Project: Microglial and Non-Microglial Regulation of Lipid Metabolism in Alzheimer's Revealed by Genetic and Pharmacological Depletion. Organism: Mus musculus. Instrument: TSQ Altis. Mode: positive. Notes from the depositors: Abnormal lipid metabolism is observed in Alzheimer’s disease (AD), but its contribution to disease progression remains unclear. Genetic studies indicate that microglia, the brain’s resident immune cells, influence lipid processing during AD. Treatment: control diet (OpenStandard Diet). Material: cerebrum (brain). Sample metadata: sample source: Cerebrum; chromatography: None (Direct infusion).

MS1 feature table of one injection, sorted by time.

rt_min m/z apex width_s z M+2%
12.19 566.0 2.0e5 147 - -
12.19 636.6 1.8e5 21 - -
12.19 636.0 1.4e5 12 - -
12.21 655.5 2.7e5 167 - -
12.21 865.8 2.7e5 148 - -
12.21 970.8 2.7e5 48 - -
12.21 990.9 2.3e5 15 - -
12.21 963.8 2.2e5 143 - -
12.21 616.4 2.2e5 158 - -
12.21 905.9 2.1e5 21 - -
12.21 570.4 2.0e5 12 - -
12.21 546.3 2.0e5 23 - -
12.21 625.9 1.9e5 19 - -
12.21 612.6 1.8e5 151 - -
12.21 703.8 1.7e5 12 - -
12.23 941.6 2.7e5 172 - -
12.23 667.2 2.7e5 18 - -
12.23 618.8 2.6e5 10 - -
12.23 678.4 2.3e5 47 - -
12.23 981.1 2.1e5 154 - -
12.23 929.2 2.0e5 10 - -
12.23 606.0 1.6e5 10 - -
12.24 553.3 2.6e5 26 - -
12.24 600.7 2.4e5 10 - -
12.24 595.8 2.0e5 8 - -
12.24 555.4 1.8e5 16 - -
12.24 608.3 1.7e5 31 - -
12.26 972.3 2.6e5 18 - -
12.26 967.4 2.3e5 12 - -
12.26 633.2 2.1e5 6 - -
12.26 654.3 1.6e5 7 - -
12.26 582.8 1.6e5 5 - -
12.28 939.7 2.4e5 14 - -
12.28 928.2 2.2e5 13 - -
12.28 924.1 2.2e5 7 - -
12.28 980.4 2.2e5 33 - -
12.28 565.5 2.2e5 5 - -
12.28 984.0 2.2e5 28 - -
12.28 989.2 2.1e5 43 - -
12.29 995.5 2.6e5 19 - -
12.29 959.1 2.4e5 155 - -
12.29 545.5 2.3e5 5 - -
12.29 921.8 2.0e5 11 - -
12.29 590.1 1.8e5 17 - -
12.29 591.8 1.6e5 23 - -
12.31 917.1 2.6e5 18 - -
12.31 994.3 2.4e5 19 - -
12.31 964.8 2.2e5 11 - -
12.31 543.0 2.1e5 17 - -
12.31 684.8 2.0e5 9 - -
12.31 569.1 1.8e5 24 - -
12.31 610.6 1.8e5 9 - -
12.31 656.0 1.2e5 5 - -
12.33 874.1 2.6e5 26 - -
12.33 911.3 2.4e5 10 - -
12.33 957.8 2.4e5 13 - -
12.33 604.2 2.3e5 9 - -
12.33 635.1 2.3e5 153 - -
12.33 962.4 2.3e5 24 - -
12.33 512.7 1.4e5 8 - -
12.34 609.2 2.7e5 27 - -
12.34 944.8 2.4e5 20 - -
12.34 932.3 2.3e5 19 - -
12.34 558.7 2.2e5 14 - -
12.34 617.1 2.1e5 19 - -
12.34 878.1 1.8e5 6 - -
12.34 513.7 1.1e5 8 - -
12.36 544.5 1.7e5 12 - -
12.36 552.6 1.5e5 12 - -
12.38 637.3 2.7e5 163 1 -
12.38 873.2 2.7e5 17 - -
12.38 719.0 2.5e5 8 - -
12.38 567.3 2.1e5 52 - -
12.38 640.7 2.0e5 17 - -
12.38 561.3 1.9e5 171 - -
12.39 969.9 2.3e5 15 - -
12.39 571.2 2.0e5 22 - -
12.39 610.1 1.8e5 8 - -
12.39 583.8 1.8e5 7 - -
12.41 919.6 2.7e5 20 - -
12.41 979.9 2.4e5 8 - -
12.41 928.2 2.3e5 21 - -
12.41 572.9 2.2e5 11 - -
12.41 952.2 1.9e5 24 - -
12.41 620.1 1.7e5 11 - -
12.43 926.4 2.5e5 56 - -
12.43 678.6 2.4e5 11 - -
12.43 976.3 2.3e5 11 - -
12.43 614.0 2.3e5 8 - -
12.43 627.1 2.2e5 17 - -
12.43 974.7 2.1e5 15 - -
12.43 576.0 1.8e5 6 - -
12.43 584.7 1.5e5 11 - -
12.44 930.1 2.6e5 14 - -
12.44 885.1 2.6e5 19 - -
12.44 987.8 2.4e5 12 - -
12.44 992.0 2.4e5 17 - -
12.44 648.9 2.3e5 12 - -
12.44 959.5 2.1e5 14 1 -
12.44 933.2 2.0e5 20 - -
